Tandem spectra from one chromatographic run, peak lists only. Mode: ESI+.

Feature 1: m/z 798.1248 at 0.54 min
132.0436:6 160.0760:100 161.0792:8 177.1025:86 178.1047:11 622.0299:6

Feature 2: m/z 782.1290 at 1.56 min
144.0806:100 145.0839:11 161.1082:20 622.0298:21 623.0265:3

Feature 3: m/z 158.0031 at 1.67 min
74.9326:6 84.9609:5 91.0550:10 115.0537:19 117.0692:24 118.0682:5 127.0561:5 128.0471:8 142.0620:5 143.0729:32 144.0812:100 155.0596:10

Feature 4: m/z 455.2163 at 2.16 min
116.0705:14 149.0711:5 166.0477:3 179.0803:4 195.0760:76 196.0791:8 223.0711:100 224.0747:19 225.0732:6 232.1447:4 294.1472:16 322.1421:9

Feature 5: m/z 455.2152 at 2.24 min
116.0701:13 120.0436:4 122.0601:4 167.0814:5 195.0768:64 196.0809:4 223.0718:100 224.0729:13 232.1438:5 294.1421:11 322.1415:9

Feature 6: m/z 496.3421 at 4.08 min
166.0853:1 496.3424:100

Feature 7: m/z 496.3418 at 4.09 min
397.9720:5 493.3204:6 494.3341:5 496.3433:100

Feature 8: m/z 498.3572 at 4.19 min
184.0744:7 495.3331:14 496.3406:13 498.3560:100

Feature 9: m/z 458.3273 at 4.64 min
70.0650:49 175.0340:3 458.3274:100

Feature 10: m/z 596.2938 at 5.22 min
80.9458:1 207.0345:1 542.2597:1 560.2769:2 578.2833:9 579.2807:4 580.2898:1 594.2734:5 596.2922:100

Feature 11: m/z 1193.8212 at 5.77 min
413.2672:100 414.2709:25 415.2743:4 431.2782:3 803.5435:13 804.5466:7

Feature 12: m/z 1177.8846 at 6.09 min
339.2690:7 355.2637:4 357.2794:100 358.2829:27 359.2859:4 373.2742:6 375.2900:16 376.2936:5 785.5911:10 786.5953:6

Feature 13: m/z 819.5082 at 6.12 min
413.2647:9 429.1500:4 429.2318:54 430.2341:13 431.2331:3 435.2413:3 447.2431:100 448.2479:24 449.2415:3 465.2526:20 466.2532:4 624.3704:6 624.8795:3 819.5082:84

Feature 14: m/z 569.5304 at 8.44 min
111.1172:4 113.0752:4 114.0806:4 117.0369:6 135.0866:4 184.8865:6 311.2993:7 313.2971:7 317.2466:10 331.3026:8 551.5244:23 552.5220:8 553.5184:8 569.5315:100

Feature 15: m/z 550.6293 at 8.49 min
199.1300:2 207.0319:5 223.0625:10 224.0674:3 225.0418:10 266.9985:3 281.0526:2 285.0097:7 298.3515:2 299.0613:6 300.0626:3 311.2975:4 355.0695:14 359.0316:2 371.1046:2 373.0816:2 550.6307:100

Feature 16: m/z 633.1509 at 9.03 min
150.0468:1 151.0408:1 223.0620:4 224.0657:2 225.0584:4 226.0463:1 227.0412:1 268.0020:1 281.0603:1 282.0506:1 283.0469:2 283.2655:2 285.0062:1 286.0124:2 287.0089:3 288.0057:1 299.0619:3 300.0637:2 301.0631:1 309.2765:1 311.2967:2 341.0235:1 343.0127:1 355.0701:6 356.0695:5 357.0690:7 358.0714:2 359.0343:1 359.0663:1 360.0322:1 361.0289:1 371.1005:1 373.1019:2 431.0920:1 633.1502:100

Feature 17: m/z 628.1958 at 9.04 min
73.0471:12 149.0442:8 167.0558:11 207.0329:6 223.0637:55 224.0637:14 225.0428:17 226.0425:6 266.9990:20 268.0001:8 281.0522:19 282.0566:4 283.0485:4 285.0108:32 286.0111:7 287.0046:5 297.0820:5 299.0606:37 300.0618:11 301.0603:5 341.0181:14 342.0194:4 355.0704:100 356.0688:30 357.0708:18 359.0287:25 360.0331:7 361.0248:5 371.1010:21 373.0834:3 429.0865:8 430.0828:3 445.1169:4

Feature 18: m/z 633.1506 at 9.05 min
91.0554:1 184.8878:1 223.0610:5 224.0701:3 225.0586:4 266.9985:2 268.9953:2 281.0540:1 282.0525:1 283.0485:4 283.2625:2 285.0136:1 287.0089:2 299.0633:3 301.0647:4 302.0620:2 309.2819:2 311.2977:3 355.0685:7 356.0663:5 357.0667:11 358.0662:3 359.0325:2 372.1036:1 373.0981:1 633.1503:100

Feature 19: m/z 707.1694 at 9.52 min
149.0430:1 184.8888:1 223.0651:2 224.0686:1 225.0607:3 226.0461:1 239.0965:1 268.9944:1 281.0498:1 282.0561:1 283.0485:1 285.0103:1 286.0112:1 297.0820:1 299.0618:3 301.0631:2 302.0534:1 341.0178:2 343.0135:1 355.0716:5 356.0742:3 357.0662:5 358.0675:2 359.0255:1 360.0327:2 361.0260:2 371.1039:1 372.1041:1 373.1017:1 374.1015:1 430.0899:1 431.0908:2 432.0870:1 447.1220:1 705.4942:1 707.1689:100

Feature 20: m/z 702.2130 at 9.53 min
73.0470:11 147.0644:7 149.0448:11 167.0557:8 223.0642:38 224.0668:8 225.0558:11 266.9995:9 268.0016:4 281.0508:17 282.0534:4 285.0105:29 286.0085:10 287.0047:6 297.0803:12 299.0622:38 300.0643:11 301.0558:5 341.0203:24 342.0212:7 343.0108:5 355.0699:100 356.0705:36 357.0684:19 359.0293:32 360.0287:13 361.0277:8 371.0995:29 372.1011:6 373.0929:7 429.0881:25 430.0888:15 431.0871:4 445.1150:5

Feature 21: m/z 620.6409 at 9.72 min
125.9909:4 269.9380:4 274.9336:3 287.9493:5 289.9437:9 290.9296:4 291.9412:5 311.9464:4 329.9610:5 331.9554:12 349.9660:3 351.9618:8 352.9463:3 353.9518:4 373.9627:5 393.9696:19 395.9662:3 411.9790:3 413.9783:14 415.9707:15 455.9879:18 457.9853:9 475.9924:17 477.9886:37 478.9857:4 540.0050:100 541.0068:11 558.0165:34 559.0187:4

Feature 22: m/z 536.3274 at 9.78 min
147.1189:6 189.1691:5 253.0426:51 254.0523:4 256.2624:3 271.0546:4 281.2948:15 282.2793:76 283.2831:18 289.7876:3 299.3052:13 309.1046:71 310.1094:14 327.1130:8 365.1682:100 366.1705:14 383.1797:5 421.2294:18 422.2345:7 477.2915:5 497.2780:4 499.2754:29

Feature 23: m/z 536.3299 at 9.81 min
80.9465:5 184.8896:7 253.0436:27 256.2567:5 281.2946:18 282.2786:100 283.2815:34 284.2912:8 299.3056:30 309.1070:26 309.8191:5 310.1083:6 318.7951:13 336.7993:6 365.1673:42 366.1745:15 383.1875:6 421.2317:12 426.8020:5 499.2720:20 534.4930:5

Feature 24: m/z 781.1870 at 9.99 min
149.0465:1 167.0581:1 223.0637:7 224.0635:2 225.0603:1 226.0594:1 267.0029:1 267.9979:1 281.0512:2 282.0536:2 285.0120:3 286.0093:2 298.0824:1 299.0614:6 300.0636:5 301.0577:3 341.0123:2 342.0174:2 343.0113:2 355.0699:11 356.0681:7 357.0698:11 358.0720:4 359.0274:4 359.0681:2 360.0299:3 361.0286:5 371.0988:4 372.1035:3 373.0994:3 429.0923:2 430.0941:1 431.0862:3 447.1208:2 587.5477:2 781.1874:100

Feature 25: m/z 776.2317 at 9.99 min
73.0455:3 147.0670:3 149.0450:7 167.0564:5 223.0633:31 224.0619:5 225.0461:12 267.0007:7 268.9943:4 281.0509:14 283.0451:4 285.0091:18 286.0098:6 297.0811:12 299.0628:37 300.0603:7 301.0597:4 341.0184:15 342.0160:5 355.0699:100 356.0701:33 357.0684:22 358.0695:4 359.0278:25 360.0308:13 361.0265:8 371.1011:30 372.1042:11 373.1010:8 415.0316:3 429.0896:20 430.0898:9 431.0859:4 445.1224:7 503.1115:3

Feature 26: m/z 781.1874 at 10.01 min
80.9480:3 223.0661:8 225.0640:3 268.0048:3 281.0473:4 285.0098:6 287.0082:3 299.0631:10 300.0655:5 301.0638:2 355.0683:15 356.0747:13 357.0688:12 358.0674:4 359.0346:5 361.0218:4 372.1065:5 373.0992:4 429.1018:3 430.0995:3 431.0845:4 447.1198:4 587.5468:5 781.1891:100

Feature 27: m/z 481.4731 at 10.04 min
198.1890:4 225.2342:16 226.2177:100 227.2221:20 228.2195:4 243.2412:12 254.2505:9 281.2931:10 282.2805:66 283.2847:26 299.3055:14 300.3116:5 310.3043:5 481.4721:4

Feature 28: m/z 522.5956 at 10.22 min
190.9014:10 519.3696:5 522.5931:100

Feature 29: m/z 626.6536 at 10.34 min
190.9014:14 245.9427:5 247.9346:6 331.9583:6 332.9548:5 355.0616:5 394.9698:6 456.9858:5 479.0033:7 541.0005:8 542.0101:12 623.0311:100 624.0322:88 625.0355:9

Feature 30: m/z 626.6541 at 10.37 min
125.9955:4 190.9014:7 223.0598:4 245.9405:5 283.2582:4 331.9570:4 351.9649:8 356.0749:5 397.9778:4 415.9550:4 455.9838:5 478.9880:6 479.9883:4 540.0053:8 541.0057:13 542.0176:6 559.0214:5 560.0273:5 622.0197:5 623.0328:100 624.0341:83 625.0392:8

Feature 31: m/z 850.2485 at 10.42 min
149.0435:4 167.0537:5 190.9013:4 207.0297:3 221.0825:3 223.0639:17 225.0444:5 266.9980:4 281.0525:12 282.0514:4 283.0533:4 285.0086:6 286.0066:3 297.0858:12 299.0614:23 300.0633:8 301.0622:4 341.0182:11 355.0697:100 356.0712:36 357.0676:18 359.0300:33 360.0297:7 361.0256:4 371.1005:38 372.1035:21 373.0838:10 415.0376:8 429.0855:26 430.0899:11 431.0845:5 432.0861:4 445.1194:12 446.1237:6 447.1127:5 503.1056:5

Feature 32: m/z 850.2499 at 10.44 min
73.0471:3 147.0684:3 149.0439:8 167.0557:4 223.0638:24 224.0652:6 225.0439:8 239.0945:4 266.9997:9 281.0506:16 282.0508:3 285.0100:21 286.0121:4 297.0837:10 298.0839:4 299.0617:37 300.0635:10 301.0617:3 341.0175:15 342.0184:4 355.0706:100 356.0705:30 357.0698:21 358.0698:3 359.0285:36 360.0284:11 361.0271:6 371.1013:34 372.1023:10 373.0974:8 429.0891:23 430.0895:10 431.0856:6 445.1190:10 446.1224:6

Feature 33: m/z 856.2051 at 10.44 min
91.0550:4 188.9071:4 190.9019:9 223.0658:8 224.0627:9 225.0497:4 239.0952:5 266.9991:6 281.0507:7 285.0110:13 287.0093:4 299.0610:12 300.0636:7 301.0613:10 342.0268:4 343.0150:8 355.0705:31 356.0719:27 357.0694:24 358.0691:18 359.0277:11 359.0723:8 360.0281:9 361.0284:11 362.0237:5 371.1028:13 372.0998:9 373.1025:10 374.0973:10 429.0900:5 430.0871:6 431.0887:15 432.0863:7 446.1211:6 449.1165:4 856.2074:100

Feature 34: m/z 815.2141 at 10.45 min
73.0471:8 74.0485:4 91.0585:5 147.0648:11 149.0440:11 167.0562:17 190.9010:4 207.0324:7 221.0843:24 225.0448:13 239.0945:30 240.0981:6 241.0971:4 266.9966:10 281.0493:33 282.0512:5 285.0096:17 286.0101:10 295.1010:7 299.0617:51 300.0635:12 301.0624:12 303.0212:5 341.0235:11 355.0700:100 356.0695:31 357.0685:28 359.0256:13 360.0242:5 361.0310:5 401.0036:4 415.0436:18 416.0297:6 419.0011:5 429.0827:7 430.0914:4

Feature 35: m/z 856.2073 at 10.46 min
73.0459:9 91.0586:7 167.0574:6 190.8998:15 223.0653:11 225.0375:5 225.0614:13 281.0602:5 285.0080:6 286.0089:7 287.0130:6 299.0643:7 300.0582:11 301.0624:7 343.0184:7 355.0699:29 356.0710:16 357.0693:26 358.0693:8 359.0241:8 361.0343:5 362.0327:7 371.1035:6 373.0967:7 429.0801:5 856.2049:100

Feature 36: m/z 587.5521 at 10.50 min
190.9025:12 421.2350:7 475.9872:6 558.0167:22 586.0355:10 587.5479:100

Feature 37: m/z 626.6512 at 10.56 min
190.9004:10 351.9562:3 355.0696:8 393.9702:4 395.9609:4 455.9870:4 457.1955:7 475.9995:3 478.9892:6 480.0039:5 513.2592:11 540.0172:5 540.9465:4 541.0117:16 542.0258:5 559.0269:4 569.3145:6 622.0175:4 623.0305:100 624.0328:55 625.0431:6

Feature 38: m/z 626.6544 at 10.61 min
190.9003:10 281.0524:5 331.9561:5 413.9828:6 457.9839:4 476.9940:4 478.9917:7 513.2542:12 540.0160:4 541.0104:14 542.0218:10 559.0161:7 560.0096:4 622.0416:4 623.0315:100 623.9363:5 624.0326:85 625.0323:15

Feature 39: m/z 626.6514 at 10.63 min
122.9928:3 190.9030:6 246.9293:4 274.9354:4 299.0626:3 331.9608:3 351.9612:3 413.9819:3 416.9780:6 457.9971:3 475.9943:5 477.0027:5 477.9922:6 478.9933:5 513.2561:4 541.0073:14 542.0192:8 559.0270:7 560.0178:3 623.0338:100 624.0327:72 625.0374:9

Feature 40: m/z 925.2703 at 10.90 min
73.0459:3 149.0432:4 167.0573:5 221.0849:6 223.0636:20 225.0423:4 239.0930:7 266.9925:4 281.0515:13 285.0125:10 297.0828:7 299.0656:25 300.0615:6 301.0614:6 302.0621:3 341.0150:9 343.0189:3 355.0706:100 356.0711:38 357.0690:19 358.0638:4 359.0296:27 360.0320:11 371.1010:54 372.1032:16 373.0971:9 415.0383:3 429.0887:31 430.0896:14 431.0896:15 445.1179:20 446.1179:6 447.1214:6 503.1162:4 922.0087:23 923.0167:9

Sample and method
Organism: Acinonyx jubatus
Mass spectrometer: maXis
Treatment: diet transition phase 2
Method: C18 UHPLC, maXis Q-TOF, positive mode
Material: feces
Extract: 50% methanol
Project: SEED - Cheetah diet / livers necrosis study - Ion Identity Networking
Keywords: cheetah, liver, diet, food, fecal
